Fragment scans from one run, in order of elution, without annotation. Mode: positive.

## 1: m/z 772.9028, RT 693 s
# m/z	height
186.134	857
244.176	1092
331.218	871
395.271	892
424.285	1561
438.799	1623
447.310	1216
453.312	947
525.366	1085
569.397	1036
599.426	981
621.443	795
725.523	9999
725.856	7441
726.192	4934
726.528	2668
726.874	795
769.538	836

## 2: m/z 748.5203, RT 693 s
# m/z	height
195.784	796
361.222	829
417.764	796
445.296	897
498.321	863
564.379	863
596.431	829
724.733	875
725.520	9999
725.857	8910
725.987	841
726.189	6659
726.520	5805
726.858	2309
727.185	1099
744.502	931
745.192	1940
745.540	1446

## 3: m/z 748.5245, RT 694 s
# m/z	height
273.198	772
525.368	743
549.373	792
634.473	772
687.476	772
725.451	840
725.519	7172
725.858	9999
726.130	792
726.194	5327
726.281	879
726.525	2805
726.847	1622
744.875	1778
745.202	1769
745.549	1525
745.873	1544
746.205	1310

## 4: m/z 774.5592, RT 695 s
# m/z	height
87.048	362
172.116	359
230.162	349
366.246	359
380.258	451
424.292	413
438.799	362
458.313	367
482.328	436
525.372	375
621.441	601
725.525	1004
725.856	1832
726.191	1618
726.526	925
726.856	571
767.545	370
774.557	9999

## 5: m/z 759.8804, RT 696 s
# m/z	height
215.154	1064
331.234	1018
375.241	697
380.261	801
409.288	824
467.319	847
496.844	1064
518.358	757
525.872	719
563.406	659
665.471	824
711.448	764
723.514	907
740.193	764
740.526	1161
740.854	1042
754.818	772
759.885	9999

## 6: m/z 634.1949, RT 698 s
# m/z	height
151.094	1739
158.970	1243
163.006	1338
197.124	1338
300.179	1262
337.251	1262
431.282	1280
439.827	1338
453.820	1606
467.822	1395
489.005	1395
490.827	1300
493.314	1319
504.326	1625
518.853	1319
589.257	1280
625.469	1280
634.191	9999

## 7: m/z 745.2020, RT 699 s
# m/z	height
175.143	1337
261.142	1325
467.816	1480
496.340	1241
525.370	1420
525.868	1098
554.389	1337
554.887	1241
648.128	991
670.459	1122
721.775	1098
725.522	3269
725.855	4488
726.183	2674
726.544	2052
737.548	1277
741.526	1206
745.202	9999

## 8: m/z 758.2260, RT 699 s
# m/z	height
99.083	5873
117.096	7299
371.259	5634
380.256	5278
402.284	5434
409.277	9325
409.780	9999
438.300	5795
447.309	5517
467.322	7221
467.824	7499
489.334	8730
489.838	5200
496.342	5751
525.372	6308
547.887	6625
583.406	5356
755.534	7738

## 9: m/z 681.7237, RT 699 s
# m/z	height
158.099	1330
195.149	1401
316.210	1383
345.220	1330
409.282	1383
417.273	1769
431.953	1401
439.293	1366
439.981	1542
467.172	1383
493.323	1506
504.338	1786
532.362	1506
567.362	1647
570.895	2189
576.899	1330
628.941	2522
681.725	9999

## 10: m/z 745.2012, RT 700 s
# m/z	height
117.095	990
186.132	760
273.188	482
409.281	655
438.303	802
439.297	535
467.321	915
496.343	629
496.844	527
525.878	561
563.401	512
704.253	516
725.515	1009
725.857	1163
726.186	832
726.524	1039
726.847	456
745.202	9999

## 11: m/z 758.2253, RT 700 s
# m/z	height
87.048	6782
117.094	8373
206.151	4804
233.180	5371
313.205	4804
351.243	4628
375.250	6923
380.754	4665
389.264	8764
402.279	4594
438.300	5478
460.316	5263
467.319	9999
467.832	5053
489.334	4770
518.353	5087
634.439	6606
737.532	6039

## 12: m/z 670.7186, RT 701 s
# m/z	height
108.090	1728
158.974	1805
201.135	1456
366.237	2602
396.254	1417
401.262	1398
417.280	1398
478.358	1786
482.839	1922
532.352	1689
535.361	1456
540.372	1417
627.747	1398
650.935	1883
663.474	1554
667.422	3261
667.793	2466
670.718	9999

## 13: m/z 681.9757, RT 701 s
# m/z	height
81.072	7340
186.128	7156
332.231	6421
345.216	9541
359.232	7429
426.298	7798
439.291	7429
459.316	8256
489.336	9083
496.323	6421
504.347	9999
517.694	7067
518.386	6971
554.906	6513
649.019	7614
656.960	7614
670.465	6513
673.151	8167

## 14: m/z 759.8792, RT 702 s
# m/z	height
99.084	285
371.251	186
380.766	182
431.296	352
438.309	268
447.304	201
460.316	431
467.329	198
489.330	301
496.843	184
505.348	322
518.360	237
518.858	195
547.376	313
550.401	198
621.450	211
679.477	226
759.878	9999

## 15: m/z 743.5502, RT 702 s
# m/z	height
157.128	3359
186.133	4812
380.252	6288
389.264	6191
409.280	6064
438.299	9374
438.803	5991
467.322	8446
496.347	5263
505.349	3459
525.871	3808
737.528	5537
740.196	4284
740.277	5561
740.525	9999
740.768	4836
740.873	6191
741.210	3935

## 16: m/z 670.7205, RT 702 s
# m/z	height
352.725	3901
381.248	6153
396.929	4615
403.764	8406
439.293	5714
453.307	5109
453.811	4066
468.319	4066
482.341	4450
487.331	6098
504.856	6208
519.342	3956
525.370	4890
598.919	4340
613.443	4560
667.729	4120
668.448	7417
670.719	9999

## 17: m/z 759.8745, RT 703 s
# m/z	height
244.176	265
351.225	310
373.248	329
375.248	276
402.267	401
409.271	345
433.290	539
438.298	392
460.315	388
460.812	279
489.330	299
525.365	324
547.375	260
563.393	260
621.435	249
634.443	331
665.454	279
759.874	9999

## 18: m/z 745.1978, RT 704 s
# m/z	height
380.259	437
389.264	505
409.277	306
409.780	264
438.801	275
447.305	590
467.322	897
487.332	278
496.347	350
525.366	388
525.863	309
554.390	426
563.395	576
621.433	410
679.477	385
725.508	333
737.521	457
745.199	9999

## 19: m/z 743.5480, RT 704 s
# m/z	height
117.096	6835
175.136	3545
351.229	3855
371.247	3291
389.259	6489
409.282	9999
438.299	6108
447.308	5561
467.324	4909
467.825	4982
496.339	3601
496.846	3344
506.349	3364
525.362	5034
526.365	3164
737.521	3728
740.197	3437
740.510	3928

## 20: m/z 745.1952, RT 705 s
# m/z	height
157.107	235
342.227	247
380.253	585
380.751	255
389.261	415
409.273	451
409.773	230
438.297	584
438.799	235
447.301	320
467.318	630
496.338	656
505.345	233
554.888	355
563.396	246
621.430	296
737.522	253
745.195	9999

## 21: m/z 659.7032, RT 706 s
# m/z	height
165.122	1745
215.075	1581
349.409	1560
376.820	1581
377.255	1601
377.909	1664
395.755	1622
408.767	1478
417.261	1560
423.278	1664
424.271	1560
438.305	1643
467.820	2464
512.338	1499
546.038	1520
620.921	1601
656.458	1478
659.702	9999

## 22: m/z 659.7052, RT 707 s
# m/z	height
179.123	1562
249.068	1438
319.187	1708
352.221	1479
380.763	1521
391.232	1521
395.755	2355
401.935	1583
425.269	2605
429.291	1833
431.304	1730
433.280	1854
525.862	1750
540.344	1542
591.409	2333
609.393	2250
634.038	1666
659.708	9999

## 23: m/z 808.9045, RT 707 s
# m/z	height
87.047	945
175.139	2133
233.181	1854
243.158	1018
337.214	1345
425.958	884
446.298	909
446.797	933
464.297	897
518.856	1297
562.379	1224
745.183	1309
759.535	1491
759.891	1491
760.204	2702
760.554	1357
804.200	933
808.901	9999

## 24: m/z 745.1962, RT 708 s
# m/z	height
351.231	327
380.253	280
389.259	352
409.278	391
409.778	268
438.296	393
438.800	343
447.302	506
467.320	348
467.822	344
496.341	350
505.348	223
525.365	378
621.432	328
679.475	226
737.525	363
738.526	260
745.196	9999

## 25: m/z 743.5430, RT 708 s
# m/z	height
175.142	5253
186.128	9545
351.233	5976
380.255	5219
389.259	4812
409.278	6381
409.781	6181
438.296	7201
438.799	6259
447.305	7343
467.317	9999
467.823	8129
496.339	6381
554.382	6098
563.394	6303
583.409	5942
679.473	6586
737.516	6118

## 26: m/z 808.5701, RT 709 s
# m/z	height
364.250	902
405.252	1221
438.301	1474
475.829	825
476.324	1045
525.855	1177
554.402	880
563.388	1243
744.864	1409
745.188	2949
745.891	1276
759.539	1319
759.861	2971
760.192	1166
760.230	1496
760.544	1188
761.187	1420
808.569	9999

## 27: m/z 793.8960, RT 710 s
# m/z	height
117.095	1372
172.108	1546
175.139	1058
273.193	907
308.197	965
389.258	918
477.310	1011
540.363	2081
554.885	1058
651.454	1197
744.871	1534
745.191	3918
745.531	3266
745.863	3535
746.189	2697
746.599	1047
774.545	907
793.900	9999

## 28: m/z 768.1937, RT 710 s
# m/z	height
159.011	1202
217.048	1005
438.303	959
468.196	1035
496.361	959
703.092	959
725.843	959
744.863	2724
744.961	1369
745.196	9999
745.525	3379
745.863	7504
746.196	1979
746.552	1369
746.824	1218
764.209	1659
764.869	959
765.222	1111

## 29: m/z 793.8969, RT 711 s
# m/z	height
103.081	438
117.090	541
296.868	417
321.212	392
424.778	608
482.322	443
511.350	551
569.895	469
709.494	438
737.525	402
744.861	1809
745.198	4880
745.530	1980
745.863	1155
746.204	763
746.544	546
782.544	500
793.895	9999

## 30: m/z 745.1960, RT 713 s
# m/z	height
117.093	233
380.255	209
389.263	248
409.276	176
409.779	168
438.299	386
447.305	316
467.318	243
467.819	183
496.343	323
525.361	276
554.383	232
563.387	195
583.403	315
621.433	196
679.479	341
737.517	210
745.197	9999

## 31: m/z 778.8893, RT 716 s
# m/z	height
99.089	1105
108.085	1202
117.110	1202
215.165	1091
313.206	1879
373.247	1409
380.259	1105
431.292	1850
467.323	1160
489.336	1672
525.360	1285
554.381	1216
576.404	1962
684.000	1119
718.489	1354
759.553	2031
776.794	2154
778.886	9999

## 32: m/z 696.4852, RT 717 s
# m/z	height
117.097	2492
181.114	2181
209.132	3768
219.816	2209
373.249	2918
380.260	2209
391.259	2209
410.273	2775
411.293	2181
425.783	2350
497.328	3087
519.842	2974
547.361	2407
620.421	2323
627.923	2747
628.925	2718
693.474	2633
696.483	9999

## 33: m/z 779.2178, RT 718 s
# m/z	height
117.095	709
389.258	648
431.293	588
447.294	630
460.313	673
491.329	703
496.344	648
518.348	848
547.861	818
576.403	503
576.906	545
605.442	763
606.404	709
612.415	854
691.472	533
737.516	654
739.787	509
779.217	9999

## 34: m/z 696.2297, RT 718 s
# m/z	height
115.075	2156
158.978	1612
284.142	1341
300.192	1222
336.207	1391
363.245	1205
380.744	1324
416.261	1256
431.279	1222
441.287	2003
496.338	1545
541.861	1273
547.385	1273
599.392	1833
641.473	1222
672.426	1341
677.136	1307
696.228	9999

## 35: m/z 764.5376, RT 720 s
# m/z	height
176.141	654
215.157	795
390.265	661
409.277	1008
409.772	668
467.314	1034
496.341	768
496.839	841
505.338	701
525.855	1001
554.886	921
555.393	788
563.390	721
583.398	627
680.477	721
744.849	3684
745.179	934
764.539	9999

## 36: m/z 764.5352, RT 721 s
# m/z	height
175.132	659
215.145	731
409.273	1432
438.292	839
438.792	833
447.299	893
467.817	995
496.336	1420
496.833	719
505.345	665
525.368	701
554.376	725
583.401	743
737.513	893
744.853	940
745.516	737
745.849	605
764.533	9999

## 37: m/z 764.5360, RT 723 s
# m/z	height
342.220	457
371.245	357
380.249	329
380.753	437
389.260	327
409.269	964
409.776	383
438.290	532
467.321	427
496.840	393
497.345	370
505.343	404
554.385	329
621.428	501
696.214	375
737.518	363
745.861	334
764.536	9999

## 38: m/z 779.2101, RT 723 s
# m/z	height
97.068	418
179.123	491
237.161	407
402.275	544
438.291	516
460.304	393
460.812	421
467.318	481
496.336	579
518.348	460
554.383	362
554.876	393
576.403	316
607.422	488
625.420	376
738.521	323
750.513	379
779.212	9999

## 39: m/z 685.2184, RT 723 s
# m/z	height
133.090	1594
157.125	1229
175.139	1196
357.239	1213
392.916	1262
402.275	1262
436.295	1462
482.319	1213
526.374	1511
547.381	1329
569.375	1495
575.387	1511
577.999	1511
584.363	1412
647.444	1362
679.497	1213
681.047	1345
685.223	9999

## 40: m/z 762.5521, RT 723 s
# m/z	height
175.136	5283
244.170	4831
313.207	5766
380.252	6327
380.759	5058
389.261	6367
409.269	9062
438.291	9999
467.818	7304
496.337	8803
496.834	8651
525.357	6518
563.383	6816
583.395	6327
737.518	7192
759.514	5766
759.860	6479
760.183	5356

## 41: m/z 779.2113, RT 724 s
# m/z	height
179.118	443
228.820	392
341.967	422
373.249	498
380.250	894
393.279	384
401.251	498
431.279	713
431.790	633
460.305	498
460.811	502
467.812	493
496.330	468
505.341	401
525.865	485
605.414	578
670.474	548
779.213	9999

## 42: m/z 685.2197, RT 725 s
# m/z	height
137.111	1410
165.104	1860
347.222	1428
380.764	1522
431.280	1466
441.288	1692
446.301	1484
447.279	1428
496.332	1428
548.379	1522
562.874	1598
599.916	1410
623.446	1522
648.431	1992
650.438	2236
662.780	1466
682.200	2519
685.216	9999

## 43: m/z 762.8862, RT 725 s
# m/z	height
117.093	3501
273.197	3310
313.203	3642
351.232	3596
380.249	8832
389.255	3405
409.272	6904
438.799	5497
447.298	4072
466.303	3237
467.318	9999
496.841	3405
505.338	4404
525.355	6664
554.374	5141
563.383	5644
641.942	3667
680.468	3120

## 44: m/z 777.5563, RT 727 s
# m/z	height
150.098	5942
186.125	8622
255.161	5869
375.241	6303
402.264	8041
402.761	6376
409.772	7245
437.280	6376
438.794	7392
460.808	6450
489.323	9779
496.325	8334
518.349	9999
554.378	7607
665.439	7172
721.503	8114
737.529	6088
774.496	8549

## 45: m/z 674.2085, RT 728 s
# m/z	height
150.105	1575
157.114	1467
172.100	1628
269.265	1449
357.915	1556
359.221	1449
373.238	1377
402.267	1341
409.266	1878
484.310	1323
535.846	1431
547.385	1968
569.371	1431
570.868	1341
583.391	1771
634.434	1556
667.437	1788
674.210	9999

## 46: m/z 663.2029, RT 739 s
# m/z	height
72.067	1730
157.107	1595
158.966	2172
166.134	1442
244.164	1384
351.226	1653
431.290	2115
460.309	1980
461.299	2979
469.292	1653
511.336	1557
525.365	2095
532.415	1518
554.871	1403
578.355	1442
583.403	1827
606.392	2461
663.203	9999

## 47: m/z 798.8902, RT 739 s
# m/z	height
295.206	2434
298.971	2287
371.755	2694
402.828	2730
431.289	2472
496.335	2583
496.838	2325
547.373	2583
547.413	2583
555.386	2472
576.406	2766
692.480	2545
711.473	2434
745.500	2878
745.538	2361
779.539	2583
789.215	3467
798.894	9999

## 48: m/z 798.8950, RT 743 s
# m/z	height
344.234	1392
350.224	1688
380.255	1371
402.768	1540
403.778	1414
431.279	1667
431.800	1519
433.285	2257
467.820	1519
489.327	1498
489.846	1646
518.349	1476
554.370	1562
574.871	1371
582.379	1392
634.447	1392
782.639	1476
798.889	9999

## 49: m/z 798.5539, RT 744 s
# m/z	height
108.092	968
115.084	627
118.096	914
215.160	636
234.191	636
247.828	699
375.238	672
380.255	690
409.269	1156
467.309	806
496.336	681
605.389	654
612.921	627
663.471	842
758.775	1165
764.723	681
781.533	752
798.555	9999

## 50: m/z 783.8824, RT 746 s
# m/z	height
157.108	986
186.126	652
331.218	739
351.222	754
380.256	681
389.255	986
390.263	717
409.273	1319
447.301	717
467.814	768
487.330	782
525.355	710
554.873	746
583.412	703
612.916	848
777.370	681
780.555	725
783.883	9999

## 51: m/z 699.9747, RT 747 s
# m/z	height
165.103	3078
349.897	3158
358.242	4089
380.247	3360
390.216	3037
431.288	2955
453.299	3199
479.571	3319
512.335	3117
518.842	3158
546.367	3968
556.863	3281
610.082	3845
641.467	2996
671.950	2955
680.936	5464
685.977	4212
699.973	9999

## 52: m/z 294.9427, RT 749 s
# m/z	height
86.108	1351
98.957	912
115.966	9999
116.970	1719
117.962	4279
119.956	1930
120.094	1193
125.963	1123
132.062	1158
135.974	929
146.111	947
158.963	1123
231.131	965
238.110	1193
246.128	1105
247.208	1105
247.976	1123
293.187	1017

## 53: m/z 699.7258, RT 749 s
# m/z	height
158.965	1552
215.151	1656
221.008	1945
315.045	2298
329.249	1739
351.732	1552
352.994	1574
358.701	1594
410.279	1739
430.953	1574
431.944	1656
491.331	2463
519.852	1781
606.399	1614
613.418	2484
662.987	2132
696.729	1821
699.730	9999

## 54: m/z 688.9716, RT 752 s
# m/z	height
186.130	2120
314.192	2063
320.200	2493
326.750	2005
366.233	1977
381.754	2348
407.262	2750
431.271	2063
432.274	2320
467.305	2922
503.828	2206
503.859	2148
627.431	2005
652.693	2264
685.733	2005
686.801	2292
687.450	2092
688.980	9999

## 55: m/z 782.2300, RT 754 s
# m/z	height
157.101	6244
186.126	4489
233.176	5551
331.210	4897
380.243	4816
389.261	5956
409.272	6777
437.299	4897
438.298	4816
447.297	5019
467.316	8568
467.817	8490
496.338	8651
525.354	9999
525.856	6406
584.894	4653
699.470	4489
737.516	6161

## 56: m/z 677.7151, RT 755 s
# m/z	height
136.088	1743
151.083	1558
158.969	1697
186.130	1558
308.202	1511
314.188	1558
343.232	2000
395.257	1674
401.927	1535
447.292	2488
453.302	2371
459.959	1581
461.812	1720
519.345	1790
525.860	2442
555.907	1535
562.380	1674
677.709	9999

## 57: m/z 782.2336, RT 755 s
# m/z	height
186.127	5639
273.190	6367
313.197	5087
351.726	6284
380.754	5341
409.276	6493
438.295	6113
438.795	6752
447.299	7734
467.307	8588
496.337	5942
497.337	7309
525.357	9999
525.860	5087
553.868	6410
554.388	7138
554.885	4956
680.461	5810

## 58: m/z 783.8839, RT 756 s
# m/z	height
273.196	377
342.220	371
351.730	427
380.255	558
389.255	538
409.271	791
438.289	653
438.792	430
467.313	449
496.335	620
525.363	486
525.864	578
553.357	387
554.383	551
612.421	384
728.517	397
737.508	377
783.882	9999

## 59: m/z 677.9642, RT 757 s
# m/z	height
89.060	3628
180.109	2679
215.143	2848
330.213	2441
350.220	2407
373.234	3628
412.263	2441
413.249	2645
415.932	2679
419.267	2645
469.971	2645
473.496	2610
517.855	2476
525.860	2645
548.372	2781
584.424	2746
673.677	2476
677.967	9999

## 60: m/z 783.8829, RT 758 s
# m/z	height
117.092	593
157.110	543
380.751	389
389.254	372
409.274	458
438.294	774
467.318	524
467.813	346
496.334	319
496.840	517
525.360	534
583.392	731
641.937	428
670.459	475
679.478	481
737.507	316
776.932	313
783.882	9999

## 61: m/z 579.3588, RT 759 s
# m/z	height
110.100	950
111.041	1014
158.964	1063
195.952	1127
241.040	950
299.203	966
335.177	950
343.232	1175
348.144	1095
373.212	950
418.116	1063
443.218	1127
447.295	934
511.155	1014
535.148	1256
576.278	1063
576.392	982
579.360	9999

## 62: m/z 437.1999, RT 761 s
# m/z	height
106.952	1237
135.003	1237
161.925	1405
189.052	1237
190.901	1174
241.028	1216
241.083	1510
253.041	1279
256.081	1341
270.046	1257
271.188	1237
284.045	1195
308.028	1174
321.140	1195
325.215	1300
343.195	1153
435.329	1739
437.200	9999

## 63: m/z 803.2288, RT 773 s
# m/z	height
117.095	1196
301.048	843
351.230	873
380.242	1127
409.287	843
410.286	755
439.307	774
467.315	1137
496.338	1872
496.823	912
505.341	902
525.341	1059
525.865	853
563.377	912
662.482	931
759.029	1039
795.563	765
803.233	9999

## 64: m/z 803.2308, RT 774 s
# m/z	height
198.989	798
305.872	917
380.248	1012
409.278	1000
438.289	1608
438.796	1083
496.330	1178
525.350	1297
525.917	1059
555.378	952
583.392	1262
583.903	976
670.456	928
737.524	904
760.437	893
795.543	1095
798.324	821
803.231	9999

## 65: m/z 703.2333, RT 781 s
# m/z	height
329.246	1578
334.981	1514
396.241	2175
403.254	1599
410.767	1599
421.274	1493
423.341	1727
465.987	1493
467.314	1961
475.984	1833
488.362	1727
547.385	1813
576.461	1727
613.400	1833
628.938	2153
640.150	1620
701.162	1620
703.234	9999

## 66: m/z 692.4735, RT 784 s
# m/z	height
116.999	1911
117.094	2146
314.703	1963
331.215	2826
389.251	2250
403.763	1911
409.269	1988
409.954	2041
432.290	1911
447.295	2041
469.305	1936
489.039	1911
510.338	2067
525.872	2617
652.420	1936
685.475	2041
690.469	2172
692.481	9999

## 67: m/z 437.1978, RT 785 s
# m/z	height
153.023	979
183.021	963
225.043	1011
241.060	1108
253.054	915
255.063	1589
267.052	995
268.083	1349
270.082	899
277.993	979
327.236	1091
367.265	851
370.216	1027
377.157	1252
392.273	947
434.295	947
435.252	1043
437.200	9999

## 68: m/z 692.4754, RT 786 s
# m/z	height
255.059	1845
264.166	2355
335.207	2038
351.232	2280
353.903	1820
371.242	2087
397.270	1795
409.272	2572
432.280	2062
453.964	1820
467.335	1820
470.304	1965
496.335	2355
513.018	2087
525.863	1820
641.944	2305
655.679	1820
692.478	9999

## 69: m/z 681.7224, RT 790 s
# m/z	height
108.090	5861
115.076	7241
158.095	6034
166.129	6465
322.696	6810
335.221	6206
353.234	6206
376.142	7585
380.263	6292
389.259	8620
406.264	6292
439.310	7241
467.312	7844
474.653	6379
496.336	6120
563.385	9137
571.745	5948
681.722	9999

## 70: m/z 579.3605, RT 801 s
# m/z	height
163.008	1587
163.908	1247
191.003	1179
206.993	1247
207.987	1315
229.034	1247
246.082	1520
247.053	1224
252.031	1224
277.229	1338
282.089	1383
343.227	1632
344.225	1269
346.219	1383
367.244	1293
413.262	1520
508.100	1587
579.357	9999

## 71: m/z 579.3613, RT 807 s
# m/z	height
125.031	2113
175.004	1677
175.037	980
233.086	980
255.061	1220
286.302	1024
340.667	1177
343.231	1372
344.224	1220
347.004	1351
380.148	1155
393.192	1089
413.218	1024
459.147	1155
505.308	1133
515.061	1155
540.641	1438
579.361	9999

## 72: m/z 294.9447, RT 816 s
# m/z	height
90.898	926
98.099	1038
110.987	1054
115.966	9999
117.962	7987
118.968	911
119.956	3195
120.959	1134
133.978	1086
137.139	1102
149.958	1406
156.105	1262
158.965	1949
179.140	1262
213.941	991
229.088	1246
229.959	1006
247.970	1086

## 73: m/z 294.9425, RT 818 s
# m/z	height
92.949	1341
97.956	1118
115.966	7665
115.995	1485
116.973	1022
117.961	9999
119.957	3466
133.977	958
149.029	1070
158.970	2763
163.002	1230
171.010	926
211.952	1373
213.949	1406
229.965	2173
232.012	975
238.093	1262
254.284	2029

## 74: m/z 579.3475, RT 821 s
# m/z	height
115.051	1042
151.110	902
187.072	948
204.981	855
239.031	855
259.087	1166
315.158	933
341.057	871
343.216	1431
371.837	824
379.052	840
390.249	840
420.092	917
429.264	995
444.135	917
445.176	980
507.235	855
579.349	9999

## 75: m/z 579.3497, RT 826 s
# m/z	height
107.049	937
123.063	1019
167.125	937
174.993	937
190.898	812
223.113	881
243.041	909
291.097	785
327.228	937
373.104	799
377.120	937
408.259	812
411.080	868
428.162	812
443.157	1308
491.316	881
515.097	785
579.353	9999

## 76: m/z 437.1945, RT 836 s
# m/z	height
77.026	1067
159.075	1033
162.998	1445
164.007	1067
178.996	1102
184.048	998
226.064	1016
235.022	1153
265.025	1033
267.091	1153
299.053	1084
299.105	1033
303.116	1670
327.230	1755
391.205	1136
420.166	1067
435.328	2600
437.192	9999

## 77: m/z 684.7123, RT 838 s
# m/z	height
166.104	1647
174.991	1719
175.032	1719
231.129	1792
315.197	1816
410.269	1622
430.894	1767
438.289	2761
461.289	1647
506.337	1816
522.060	1671
533.851	1694
561.355	2107
565.380	2107
569.400	2324
590.396	1694
641.441	1622
684.710	9999

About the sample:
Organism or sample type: Mus musculus
Instrument: maXis
Time: day after treatment: d17
Treatment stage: Post-treatment
Method: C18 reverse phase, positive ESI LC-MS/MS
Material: feces
Treatment: drinking water only (control)
